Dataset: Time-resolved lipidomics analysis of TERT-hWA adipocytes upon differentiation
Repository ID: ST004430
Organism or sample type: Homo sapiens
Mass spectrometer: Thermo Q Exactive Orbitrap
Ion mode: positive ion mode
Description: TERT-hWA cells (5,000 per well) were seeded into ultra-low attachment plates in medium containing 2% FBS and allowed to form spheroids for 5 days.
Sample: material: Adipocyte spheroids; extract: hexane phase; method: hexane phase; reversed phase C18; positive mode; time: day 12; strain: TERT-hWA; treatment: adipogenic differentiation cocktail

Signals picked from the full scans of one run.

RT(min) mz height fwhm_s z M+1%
27.63 437.3467 5.4e4 13 - -
27.63 761.2216 4.8e4 53 - -
27.63 328.2485 4.4e4 16 - -
27.67 295.2269 1.2e5 778 - -
27.67 667.9513 6.2e4 134 - -
27.67 387.1361 5.1e4 52 - -
27.67 374.3267 4.4e4 26 - -
27.72 288.9555 3.5e5 485 - -
27.72 297.2425 3.1e5 859 1 22
27.72 265.2165 1.5e5 738 - -
27.72 279.1797 1.1e5 791 - -
27.72 754.3384 8.7e4 533 - -
27.72 366.2530 7.8e4 165 - -
27.72 520.4374 7.1e4 517 - -
27.72 288.1807 6.9e4 601 - -
27.72 377.2689 6.6e4 284 - -
27.72 519.3605 6.1e4 241 - -
27.72 483.8657 4.1e4 16 - -
27.76 459.3028 2.2e5 722 - -
27.76 556.4425 1.9e5 802 - -
27.76 372.3196 1.7e5 714 - -
27.76 251.0004 1.7e5 661 - -
27.76 264.9101 8.4e4 366 - -
27.76 325.1993 5.2e4 100 - -
27.76 399.3474 5.2e4 44 - -
27.76 485.3597 5.1e4 216 - -
27.80 262.9129 2.3e5 387 - -
27.80 414.3134 1.9e5 658 1 28
27.80 439.3829 1.5e5 789 - -
27.80 425.3654 1.2e5 789 - -
27.80 479.3935 1.0e5 709 - -
27.80 363.2312 6.4e4 157 - -
27.80 464.2929 6.1e4 234 - -
27.80 266.8499 5.9e4 178 - -
27.80 288.2536 5.3e4 58 - -
27.85 765.5785 1.8e5 647 1 28
27.85 363.1720 1.4e5 717 - -
27.85 352.2480 1.4e5 612 - -
27.85 257.1906 1.1e5 650 - -
27.85 500.2438 8.4e4 305 - -
27.85 493.4451 7.9e4 297 - -
27.85 295.1156 5.7e4 95 - -
27.85 300.2170 5.7e4 179 - -
27.85 335.2561 4.7e4 26 - -
27.89 380.2799 1.4e5 615 - -
27.89 366.2643 1.2e5 653 - -
27.89 299.2583 9.2e4 655 - -
27.89 325.2925 5.3e4 84 - -
27.89 281.2110 5.3e4 197 - -
27.93 478.3899 2.8e5 663 - -
27.93 265.1801 1.1e5 719 - -
27.93 318.1912 9.5e4 717 - -
27.93 272.2224 5.5e4 131 - -
27.93 353.2300 4.4e4 47 - -
27.98 251.1269 1.0e5 677 - -
27.98 277.1416 9.4e4 395 - -
27.98 269.1744 9.3e4 732 - -
27.98 336.2021 6.2e4 355 - -
27.98 356.3891 4.9e4 29 - -
27.98 353.2667 4.7e4 24 - -
28.02 279.2320 1.5e5 861 - -
28.02 386.9190 7.9e4 234 - -
28.02 326.2689 7.9e4 583 - -
28.02 257.0998 6.7e4 588 - -
28.02 326.3420 6.0e4 449 - -
28.02 320.2070 5.0e4 42 - -
28.07 546.3434 1.7e5 762 - -
28.07 488.3955 7.4e4 306 - -
28.07 541.4511 6.1e4 504 - -
28.07 297.1688 5.9e4 355 - -
28.11 289.9318 1.7e5 286 - -
28.11 287.9617 7.8e4 504 - -
28.11 321.2406 7.5e4 509 - -
28.11 267.2320 6.5e4 539 - -
28.11 468.8725 4.7e4 18 - -
28.11 308.8619 4.5e4 26 - -
28.15 496.4214 2.2e5 1184 - -
28.15 293.2097 7.4e4 679 - -
28.20 285.9648 9.2e4 395 - -
28.20 274.1715 6.0e4 105 - -
28.20 316.2121 5.4e4 203 - -
28.20 585.3763 5.1e4 37 - -
28.20 281.1364 4.7e4 50 - -
28.20 434.3354 4.6e4 26 - -
28.24 288.2254 9.1e4 398 - -
28.24 378.8306 5.9e4 160 - -
28.24 368.2646 5.5e4 47 - -
28.24 736.5435 4.0e4 16 - -
28.29 462.1472 8.6e4 171 - -
28.29 281.8429 7.8e4 176 - -
28.29 456.8474 7.3e4 440 - -
28.29 283.1155 6.4e4 448 - -
28.29 369.2978 4.2e4 37 - -
28.33 327.1785 5.7e4 79 - -
28.33 444.8779 5.0e4 87 - -
28.33 773.2763 4.6e4 21 - -
28.37 334.4791 6.9e4 40 - -
28.37 284.2223 5.3e4 123 - -
28.42 347.8904 1.2e5 231 - -
28.42 296.2071 9.8e4 1173 - -
28.42 336.5681 8.7e4 272 - -
28.42 285.2426 8.6e4 722 - -
28.42 290.2845 6.8e4 733 - -
28.42 252.0508 4.7e4 79 - -
28.46 338.2324 7.6e4 580 - -
28.46 766.5822 5.8e4 18 - -
28.46 307.1896 5.2e4 79 - -
28.46 553.1983 4.8e4 66 - -
28.46 290.9525 4.6e4 21 - -
28.46 291.1944 4.6e4 32 - -
28.46 356.3890 4.0e4 10 - -
28.50 526.4321 3.6e5 1281 - -
28.50 434.7809 6.3e4 113 - -
28.55 293.1732 9.7e4 658 - -
28.55 613.1834 9.1e4 655 - -
28.55 378.2128 5.9e4 168 - -
28.55 290.1602 5.0e4 21 - -
28.55 701.2555 4.9e4 50 - -
28.55 280.1756 3.9e4 16 - -
28.59 570.4583 2.6e5 797 - -
28.59 281.1653 1.2e5 653 - -
28.59 256.8210 6.1e4 107 - -
28.59 305.1723 5.2e4 129 - -
28.59 322.2956 4.4e4 29 - -
28.59 341.0939 4.2e4 31 - -
28.59 399.3475 4.1e4 24 - -
28.59 439.8723 4.1e4 26 - -
28.64 330.3006 6.8e4 629 - -
28.64 415.3167 6.1e4 137 - -
28.68 371.1628 8.4e4 534 - -
28.68 303.2897 6.8e4 561 - -
28.68 278.1317 6.6e4 480 - -
28.68 458.8442 5.5e4 137 - -
28.68 338.3419 5.2e4 34 - -
28.68 371.1015 5.0e4 21 - -
28.68 279.1943 4.7e4 100 - -
28.68 343.1734 4.1e4 26 - -
28.72 330.9002 2.0e5 424 - -
28.72 601.4718 4.6e4 24 - -
28.77 262.0506 1.8e5 361 - -
28.77 277.1781 5.9e4 274 - -
28.77 463.1315 5.7e4 223 - -
28.81 480.1586 6.5e4 440 - -
28.81 558.8576 4.4e4 13 - -
28.85 399.2298 2.6e5 867 - -
28.85 468.8723 5.1e4 21 - -
28.90 269.2478 1.7e5 730 - -
28.90 311.2947 5.8e4 211 - -
28.90 736.5441 5.3e4 34 - -
28.90 341.2671 4.9e4 32 - -
28.94 264.2536 1.7e5 719 - -
28.94 336.5680 7.8e4 110 - -
28.94 332.8971 6.7e4 406 - -
28.94 504.8499 4.9e4 26 - -
28.94 257.2113 4.5e4 47 - -
28.98 544.4580 4.1e4 21 - -
29.03 330.2640 5.1e4 55 - -
29.03 585.3764 5.0e4 45 - -
29.07 334.8373 7.0e4 515 - -
29.07 498.4006 5.1e4 137 - -
29.07 563.8220 5.1e4 50 - -
29.07 355.2819 5.0e4 94 - -
29.07 538.1452 4.6e4 39 - -
29.12 368.2921 7.0e4 504 - -
29.12 315.1498 6.0e4 345 - -
29.12 293.8688 5.2e4 129 - -
29.12 320.2070 4.7e4 42 - -
29.12 353.2300 3.8e4 39 - -
29.16 293.1362 4.2e4 18 - -
29.20 524.8346 5.8e4 376 - -
29.20 399.3472 4.6e4 18 - -
29.25 306.3005 1.8e5 727 - -
29.25 295.2121 6.5e4 591 - -
29.25 551.5148 5.4e4 116 - -
29.25 432.2812 5.0e4 102 - -
29.25 371.1016 4.6e4 26 - -
29.25 391.3112 4.0e4 24 - -
29.29 332.3315 5.8e4 95 - -
29.29 260.1496 5.7e4 219 - -
29.34 381.3411 6.7e4 521 - -
29.34 483.8656 5.2e4 118 - -
29.38 374.3267 4.8e4 18 - -
29.38 267.2687 4.5e4 24 - -
29.42 540.4476 1.9e5 1184 - -
29.42 359.8592 7.5e4 626 - -
29.42 385.1842 4.2e4 13 - -
29.47 304.1758 5.5e4 361 - -
29.47 353.2666 4.3e4 13 - -
29.51 400.8279 9.1e4 639 - -
29.51 390.8561 5.7e4 134 - -
29.55 321.2057 6.5e4 523 - -
29.55 485.3597 5.1e4 58 - -
29.55 409.9182 4.9e4 34 - -
29.55 363.3108 4.6e4 63 - -
29.55 290.1602 4.4e4 58 - -
29.60 325.2925 4.9e4 55 - -
29.60 309.1312 4.0e4 18 - -
29.64 349.2369 5.8e4 406 - -
29.64 439.8723 5.8e4 37 - -
29.64 281.1364 5.5e4 237 - -
